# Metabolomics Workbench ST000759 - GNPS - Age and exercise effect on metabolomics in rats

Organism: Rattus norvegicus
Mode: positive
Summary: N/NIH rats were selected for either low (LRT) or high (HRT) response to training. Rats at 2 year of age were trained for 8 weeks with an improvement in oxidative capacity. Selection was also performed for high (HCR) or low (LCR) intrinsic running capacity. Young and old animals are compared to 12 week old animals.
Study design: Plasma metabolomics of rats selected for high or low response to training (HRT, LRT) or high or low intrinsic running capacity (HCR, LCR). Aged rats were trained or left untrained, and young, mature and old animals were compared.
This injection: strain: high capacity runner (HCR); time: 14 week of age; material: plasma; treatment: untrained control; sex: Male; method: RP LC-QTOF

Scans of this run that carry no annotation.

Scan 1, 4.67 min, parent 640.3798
> 623.316 100
> 622.315 5
> 567.255 26
> 566.251 7
> 511.192 26
> 510.189 15
> 509.184 3
> 455.130 7
> 454.127 4
> 337.184 4
> 336.181 4
> 280.118 4
> 279.115 3
> 223.052 3

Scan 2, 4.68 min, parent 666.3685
> 666.368 93
> 621.311 100
> 565.247 9
> 509.186 13
> 453.123 3
> 433.155 2
> 335.179 2

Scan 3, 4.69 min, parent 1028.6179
> 1028.617 12
> 638.339 36
> 621.311 100
> 565.250 8
> 509.186 5
> 391.286 2

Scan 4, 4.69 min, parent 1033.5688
> 1033.570 100
> 643.292 70
> 621.319 2
> 413.267 37

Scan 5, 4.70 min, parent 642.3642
> 625.323 100
> 624.320 5
> 569.262 12
> 568.257 5
> 513.196 11
> 512.194 12
> 511.191 3
> 457.132 3

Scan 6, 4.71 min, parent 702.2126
> 702.215 88
> 667.187 12
> 644.294 100
> 643.296 29
> 445.121 37
> 429.087 39
> 371.100 54
> 355.069 49
> 341.019 24
> 297.080 11
> 281.050 14
> 267.000 12
> 223.062 12
> 207.031 6

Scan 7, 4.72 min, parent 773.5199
> 773.528 100
> 756.497 11
> 713.202 3
> 644.306 2
> 622.317 6
> 621.324 3
> 219.174 38
> 195.065 1
> 191.142 9
> 184.073 5
> 177.047 1
> 153.137 2
> 153.102 4
> 152.112 1

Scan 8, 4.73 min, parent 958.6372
> 958.643 78
> 621.311 100
> 565.248 9
> 509.184 8
> 338.341 35

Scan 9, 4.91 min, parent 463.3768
> 463.382 100
> 446.385 4
> 446.134 10
> 445.389 4
> 445.370 14
> 427.346 4
> 403.369 8
> 403.351 9
> 342.014 5
> 177.091 8
> 167.071 8
> 161.089 3
> 149.039 4
> 147.056 5

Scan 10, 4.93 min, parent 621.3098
> 621.312 100
> 591.306 1
> 565.248 19
> 535.238 2
> 509.186 11
> 479.176 1
> 453.123 2
> 397.059 1
> 377.093 2
> 335.176 1
> 321.029 1
> 279.114 1
> 223.051 1
> 117.010 1

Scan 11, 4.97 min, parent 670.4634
> 670.471 100
> 653.501 5
> 653.462 81
> 625.429 14
> 519.367 20
> 501.370 15
> 491.318 4
> 385.291 21
> 367.275 5
> 239.228 4
> 231.204 4
> 119.087 16
> 105.067 4

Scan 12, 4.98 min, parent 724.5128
> 724.514 100
> 707.398 9
> 683.233 10
> 625.435 3
> 625.415 3
> 623.308 2
> 491.337 3
> 308.306 2
> 119.090 2
> 105.068 2
> 104.136 1
> 103.131 2
> 102.129 13
> 100.111 6

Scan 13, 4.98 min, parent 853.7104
> 853.713 74
> 836.679 33
> 576.506 7
> 541.396 100
> 349.258 4
> 291.218 5
> 233.174 7
> 175.133 7
> 117.090 3

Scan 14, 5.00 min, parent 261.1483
> 201.010 52
> 159.030 30
> 157.012 13
> 141.038 61
> 141.006 25
> 140.959 12
> 99.982 50
> 98.976 100

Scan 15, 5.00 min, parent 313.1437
> 253.020 4
> 239.064 2
> 205.086 39
> 149.024 95
> 123.040 3
> 121.031 5
> 91.055 100
> 88.116 5

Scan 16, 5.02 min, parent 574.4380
> 574.436 100
> 557.477 3
> 539.433 1
> 539.314 1
> 485.383 1
> 413.265 2
> 369.349 5
> 184.142 2
> 100.115 1
> 88.112 15

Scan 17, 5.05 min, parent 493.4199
> 476.304 10
> 420.243 15
> 392.277 2
> 364.175 10
> 363.173 2
> 103.132 24
> 103.086 4
> 102.129 100
> 89.121 2
> 60.083 3

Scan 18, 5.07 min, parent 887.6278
> 870.674 53
> 870.621 4
> 603.413 100
> 491.285 5
> 321.247 4
> 277.217 3
> 221.139 2
> 133.085 3
> 88.114 12

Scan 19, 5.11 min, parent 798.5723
> 798.565 100
> 780.559 40
> 496.334 2
> 408.310 1
> 391.285 51
> 279.160 4
> 261.147 2
> 184.073 15
> 167.033 4
> 149.024 11

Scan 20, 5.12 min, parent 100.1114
> 100.114 91
> 83.088 79
> 58.067 2
> 55.057 100
> 53.043 3

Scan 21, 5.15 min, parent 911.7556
> 911.751 100
> 894.725 31
> 599.437 98
> 407.301 3
> 349.265 2
> 291.219 5
> 233.173 6
> 175.134 7
> 117.092 4

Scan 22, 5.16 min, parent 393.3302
> 393.331 29
> 348.333 4
> 281.165 11
> 280.168 7
> 263.158 5
> 262.155 4
> 169.039 11
> 168.036 10
> 167.032 11
> 151.028 55
> 150.027 83
> 149.023 100
> 113.134 3
> 71.087 4

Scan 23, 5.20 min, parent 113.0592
> 113.061 100
> 85.079 15
> 71.014 20
> 53.007 20

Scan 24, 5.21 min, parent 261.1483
> 244.112 52
> 201.099 12
> 174.122 44
> 158.995 11
> 141.042 20
> 139.003 40
> 98.975 100
> 88.115 24
> 59.064 6

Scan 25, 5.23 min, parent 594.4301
> 594.436 100
> 487.059 4
> 457.024 2
> 395.296 16
> 283.180 15
> 177.102 1
> 133.088 11
> 74.099 4
> 59.064 19
> 57.071 2

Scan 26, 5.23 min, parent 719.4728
> 719.480 49
> 702.451 97
> 659.289 17
> 656.471 12
> 496.286 11
> 496.259 7
> 329.162 12
> 282.270 8
> 219.174 100
> 184.069 83
> 99.092 6

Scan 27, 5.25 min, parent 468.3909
> 468.390 100
> 451.441 2
> 451.362 22
> 433.341 1
> 283.175 55
> 239.146 3
> 221.136 2
> 177.114 6
> 133.085 9
> 89.062 8
> 88.113 4

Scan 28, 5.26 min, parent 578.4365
> 578.437 100
> 560.502 6
> 543.481 12
> 511.205 4
> 507.469 6
> 399.305 3
> 279.238 2
> 177.090 1
> 150.113 6
> 59.063 9

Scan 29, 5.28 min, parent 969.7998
> 969.790 100
> 952.767 25
> 657.479 85
> 407.302 3
> 349.260 2
> 291.217 3
> 233.173 4
> 175.133 5
> 117.091 2

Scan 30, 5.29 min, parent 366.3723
> 366.375 100
> 349.349 12
> 331.333 6
> 310.320 1
> 279.092 26
> 223.107 2
> 201.045 3
> 149.131 2
> 121.101 2
> 97.103 2
> 88.113 12
> 83.088 1
> 69.073 3
> 57.071 2

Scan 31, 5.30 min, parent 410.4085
> 410.414 55
> 393.320 20
> 393.292 100
> 352.356 10
> 323.212 11
> 281.164 27
> 280.166 13
> 262.984 19
> 169.041 10
> 167.033 10
> 151.026 37
> 150.027 60
> 149.024 67
> 59.064 20

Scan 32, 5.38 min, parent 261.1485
> 244.143 15
> 244.120 8
> 242.988 8
> 201.104 56
> 160.043 6
> 159.998 25
> 141.040 55
> 141.015 47
> 139.000 23
> 99.980 37
> 98.977 100
> 88.111 19
> 83.002 18

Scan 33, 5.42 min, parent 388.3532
> 388.355 100
> 371.316 33
> 371.229 11
> 328.097 2
> 328.081 4
> 259.188 3
> 241.180 4
> 147.066 5
> 133.087 3
> 129.055 19
> 111.045 6
> 102.129 2
> 101.058 2
> 88.114 5

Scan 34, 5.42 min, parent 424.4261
> 424.432 10
> 407.339 29
> 394.280 5
> 364.258 52
> 355.255 24
> 325.281 8
> 250.254 8
> 239.149 100
> 195.119 9
> 162.947 7
> 133.087 19
> 89.060 10
> 88.116 6
> 59.064 14

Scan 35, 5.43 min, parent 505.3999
> 505.401 100
> 470.357 3
> 447.215 2
> 166.094 3
> 115.088 4
> 114.065 1
> 59.062 51

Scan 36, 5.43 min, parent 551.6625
> 551.661 67
> 491.348 26
> 469.388 13
> 469.364 100
> 469.341 25
> 395.808 6
> 395.791 6
> 383.128 23
> 240.150 7
> 132.140 20
> 102.128 22
> 100.109 9
> 88.113 27
> 59.065 29

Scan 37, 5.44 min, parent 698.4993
> 698.507 100
> 680.522 5
> 653.486 5
> 653.439 27
> 653.417 1
> 557.449 3
> 519.363 3
> 439.336 3
> 413.257 3
> 119.087 11
> 88.113 1

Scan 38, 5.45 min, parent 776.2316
> 776.230 100
> 741.188 14
> 717.437 4
> 503.107 11
> 445.121 19
> 429.092 18
> 371.101 30
> 355.069 35
> 341.016 13
> 297.083 5
> 281.050 15
> 266.999 7
> 223.062 5
> 184.072 5

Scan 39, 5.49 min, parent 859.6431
> 777.513 3
> 469.365 11
> 469.331 23
> 413.267 100

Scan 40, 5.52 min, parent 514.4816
> 514.483 100
> 497.416 5
> 454.379 5
> 454.206 3
> 415.215 7
> 415.196 6
> 413.267 19
> 329.200 8
> 328.212 4
> 327.199 7
> 212.233 4
> 119.085 6
> 100.113 19
> 88.113 80

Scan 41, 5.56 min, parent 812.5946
> 812.594 63
> 806.498 2
> 754.540 100
> 752.519 6
> 184.072 11

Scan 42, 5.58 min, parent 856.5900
> 856.582 100
> 839.559 3
> 838.614 1
> 797.510 2
> 769.569 2
> 755.545 10
> 754.535 1
> 753.521 2
> 671.435 1
> 579.526 30
> 578.527 8
> 577.517 4
> 185.080 1
> 184.074 7

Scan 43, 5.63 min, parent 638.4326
> 638.434 100
> 621.308 37
> 565.246 7
> 509.186 8
> 453.127 2
> 335.173 2
> 279.114 1
> 271.208 1
> 223.053 1
> 88.113 24

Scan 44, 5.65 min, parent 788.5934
> 788.593 75
> 730.536 100
> 701.559 2
> 647.513 2
> 184.072 23

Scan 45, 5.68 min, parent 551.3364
> 519.396 6
> 495.297 4
> 495.265 67
> 439.204 100
> 383.142 58
> 327.085 2
> 327.076 18
> 239.238 3

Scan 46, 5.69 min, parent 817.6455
> 817.657 5
> 800.547 2
> 800.504 2
> 782.507 3
> 759.572 7
> 744.468 6
> 730.542 100
> 688.400 5
> 632.339 3
> 576.266 4
> 364.184 2
> 219.175 14
> 217.161 4
> 184.072 12

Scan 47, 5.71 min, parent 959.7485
> 959.744 100
> 942.765 10
> 942.725 15
> 942.707 7
> 925.506 9
> 899.523 7
> 899.464 10
> 872.594 9
> 796.436 6
> 647.438 62
> 647.407 15
> 627.566 5
> 627.536 7
> 219.179 6

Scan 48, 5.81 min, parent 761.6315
> 703.575 100
> 184.074 27

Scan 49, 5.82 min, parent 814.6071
> 814.604 18
> 756.555 100
> 755.459 2
> 631.472 3
> 184.073 13

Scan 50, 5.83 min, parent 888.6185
> 888.605 37
> 830.568 100
> 628.538 33
> 627.536 6
> 184.073 10

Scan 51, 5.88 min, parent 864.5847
> 806.570 100
> 184.074 10

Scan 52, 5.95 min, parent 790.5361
> 790.545 100
> 782.569 1
> 732.555 1
> 731.462 11
> 607.470 11
> 585.488 1
> 404.389 1
> 369.352 2
> 184.073 3

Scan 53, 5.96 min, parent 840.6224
> 782.570 100
> 184.074 21

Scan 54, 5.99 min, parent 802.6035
> 785.530 5
> 744.556 100
> 743.464 61
> 619.471 58
> 597.488 5
> 220.178 11
> 219.175 24
> 184.074 19

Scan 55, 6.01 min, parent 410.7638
> 410.764 39
> 369.350 2
> 345.217 8
> 343.189 23
> 337.211 2
> 321.215 2
> 319.195 100
> 317.186 6
> 295.183 3
> 191.181 2
> 163.014 3
> 150.028 2
> 125.001 3
> 86.098 3

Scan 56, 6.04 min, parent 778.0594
> 778.059 100
> 769.467 20
> 751.577 41
> 739.580 37
> 732.555 30
> 727.573 83
> 726.564 20
> 725.558 19
> 719.456 26
> 680.499 16
> 668.499 24
> 667.480 12
> 645.488 26
> 184.071 24

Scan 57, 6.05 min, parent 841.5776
> 828.555 3
> 783.573 100
> 782.570 8
> 184.073 13

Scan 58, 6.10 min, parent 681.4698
> 681.474 100
> 664.448 1
> 663.466 2
> 621.319 1
> 621.297 1
> 565.250 1
> 561.390 1
> 509.181 1
> 509.171 1
> 453.124 1
> 328.213 1
> 133.083 1
> 119.086 22

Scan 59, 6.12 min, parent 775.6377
> 775.639 27
> 717.590 100
> 184.072 24

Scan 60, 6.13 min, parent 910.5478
> 910.552 100
> 828.552 83
> 809.568 9
> 782.574 8
> 769.503 2
> 769.472 13
> 645.487 6

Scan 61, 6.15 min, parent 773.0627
> 773.068 35
> 770.573 5
> 769.484 16
> 758.570 7
> 741.574 10
> 740.576 16
> 739.572 100
> 717.592 76
> 681.500 4
> 680.496 22
> 645.485 15
> 556.508 11
> 185.076 4
> 184.073 52

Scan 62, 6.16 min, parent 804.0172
> 784.579 46
> 783.575 79
> 782.572 100
> 758.570 11
> 745.481 25
> 621.485 29
> 599.503 3
> 185.076 4
> 184.073 50

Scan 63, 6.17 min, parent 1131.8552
> 1131.854 55
> 783.566 25
> 782.577 29
> 782.555 29
> 764.572 5
> 759.591 11
> 740.586 23
> 740.561 12
> 739.572 44
> 721.568 7
> 717.618 10
> 717.589 100
> 680.495 12
> 184.074 30

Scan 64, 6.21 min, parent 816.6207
> 816.615 29
> 758.569 100
> 184.073 14

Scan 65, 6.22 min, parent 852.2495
> 852.259 100
> 817.215 42
> 801.197 8
> 579.538 39
> 447.119 10
> 446.121 14
> 429.102 14
> 373.109 5
> 371.105 5
> 357.071 24
> 356.075 12
> 355.071 26
> 282.060 6
> 281.052 5

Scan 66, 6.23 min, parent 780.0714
> 760.580 42
> 759.571 100
> 758.569 63
> 721.481 10
> 597.482 5
> 496.342 4
> 186.080 2
> 185.077 5
> 184.074 43

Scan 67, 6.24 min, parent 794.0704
> 794.063 21
> 783.577 81
> 782.571 100
> 781.579 16
> 781.543 12
> 780.551 10
> 761.570 17
> 760.570 30
> 759.577 36
> 758.585 20
> 746.479 15
> 745.482 13
> 185.078 11
> 184.073 97

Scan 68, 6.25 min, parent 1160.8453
> 1160.840 100
> 805.548 21
> 804.553 50
> 783.576 13
> 782.573 35
> 781.558 45
> 781.520 4
> 780.552 94
> 759.575 32
> 758.571 58
> 745.472 5
> 722.490 3
> 597.486 3
> 184.074 9

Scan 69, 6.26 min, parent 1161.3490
> 1161.341 100
> 806.580 7
> 806.549 11
> 805.551 28
> 804.556 25
> 784.572 5
> 783.574 21
> 782.568 90
> 781.552 46
> 780.553 57
> 760.581 8
> 759.572 30
> 758.570 83
> 184.074 14

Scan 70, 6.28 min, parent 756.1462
> 579.527 7
> 184.072 100
> 125.001 5

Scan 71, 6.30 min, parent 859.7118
> 760.578 6
> 759.573 8
> 758.570 100
> 185.077 2
> 184.074 26

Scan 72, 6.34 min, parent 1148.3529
> 1148.337 87
> 1020.211 2
> 806.567 2
> 784.579 5
> 781.554 4
> 780.552 100
> 759.577 3
> 758.570 78
> 746.564 3
> 721.475 7
> 597.488 5
> 184.072 7

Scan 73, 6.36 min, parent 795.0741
> 795.067 95
> 786.582 42
> 785.587 84
> 784.586 51
> 783.569 50
> 782.558 49
> 781.558 84
> 780.551 100
> 759.582 67
> 759.554 23
> 758.575 99
> 597.492 15
> 579.532 75
> 184.075 89

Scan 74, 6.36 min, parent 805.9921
> 786.593 48
> 785.589 100
> 784.586 45
> 781.555 20
> 780.561 14
> 758.581 5
> 747.569 16
> 747.501 14
> 746.483 17
> 745.490 5
> 623.503 16
> 622.494 11
> 621.479 6
> 184.073 58

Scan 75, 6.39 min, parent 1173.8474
> 1173.848 100
> 830.569 10
> 808.584 14
> 807.563 10
> 806.571 28
> 805.553 10
> 784.592 20
> 783.566 11
> 782.567 18
> 781.559 23
> 780.553 38
> 759.565 10
> 758.568 25
> 746.565 10

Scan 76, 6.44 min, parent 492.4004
> 475.298 42
> 440.250 4
> 419.232 20
> 391.298 13
> 363.172 32
> 341.319 4
> 307.114 13
> 251.067 2
> 149.025 4
> 102.129 100
> 101.114 3
> 100.112 4
> 83.091 3
> 60.082 5

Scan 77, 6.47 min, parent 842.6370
> 842.638 22
> 784.587 100
> 783.495 3
> 659.503 2
> 184.073 11

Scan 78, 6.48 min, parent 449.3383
> 449.338 100
> 398.765 2
> 350.340 7
> 348.328 2
> 59.063 71

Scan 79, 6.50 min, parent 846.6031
> 846.595 100
> 788.602 1
> 787.468 10
> 786.472 3
> 759.574 13
> 758.565 2
> 663.492 1
> 663.461 1
> 518.320 1
> 184.073 11

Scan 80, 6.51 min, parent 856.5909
> 856.579 100
> 830.575 1
> 806.550 1
> 798.593 14
> 797.593 2
> 797.511 11
> 796.515 1
> 769.586 1
> 673.516 11
> 651.535 1
> 502.330 1
> 184.074 2

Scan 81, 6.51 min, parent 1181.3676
> 1181.355 100
> 819.578 3
> 818.567 3
> 809.592 3
> 808.560 3
> 807.570 3
> 806.562 9
> 797.590 3
> 796.585 8
> 785.588 8
> 784.583 19
> 781.547 3
> 758.570 9
> 184.072 4

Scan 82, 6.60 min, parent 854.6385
> 854.638 31
> 796.587 100
> 767.577 2
> 184.074 11

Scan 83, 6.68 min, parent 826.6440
> 768.591 100
> 766.591 2
> 184.074 15

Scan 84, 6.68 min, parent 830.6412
> 772.585 100
> 771.494 12
> 647.500 12
> 184.073 23

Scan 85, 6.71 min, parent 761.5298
> 759.160 13
> 497.344 3
> 496.340 2
> 185.076 43
> 184.073 100
> 125.000 8
> 86.098 3

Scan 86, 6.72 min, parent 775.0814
> 775.090 9
> 772.585 90
> 767.582 5
> 766.585 16
> 762.594 6
> 761.595 12
> 761.570 5
> 760.584 100
> 599.502 5
> 390.276 7
> 385.268 9
> 186.077 9
> 185.075 16
> 184.073 92

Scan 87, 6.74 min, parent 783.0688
> 783.063 10
> 780.118 5
> 762.592 8
> 761.601 10
> 761.578 6
> 760.584 12
> 724.505 9
> 723.496 48
> 600.511 6
> 599.502 48
> 578.525 5
> 577.521 16
> 184.073 100
> 146.981 9

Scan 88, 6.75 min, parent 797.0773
> 797.080 33
> 783.569 32
> 782.570 45
> 774.509 8
> 773.521 8
> 761.593 22
> 760.588 41
> 723.497 5
> 650.518 6
> 649.515 5
> 607.568 41
> 599.508 5
> 185.076 13
> 184.073 100

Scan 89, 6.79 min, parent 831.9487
> 812.611 39
> 811.604 100
> 810.601 74
> 786.587 2
> 744.582 2
> 185.077 5
> 184.073 47

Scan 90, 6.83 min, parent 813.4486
> 811.015 4
> 187.080 3
> 186.078 25
> 185.077 38
> 184.074 100
> 124.999 3

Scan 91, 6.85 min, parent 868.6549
> 868.654 22
> 810.604 100
> 184.074 10
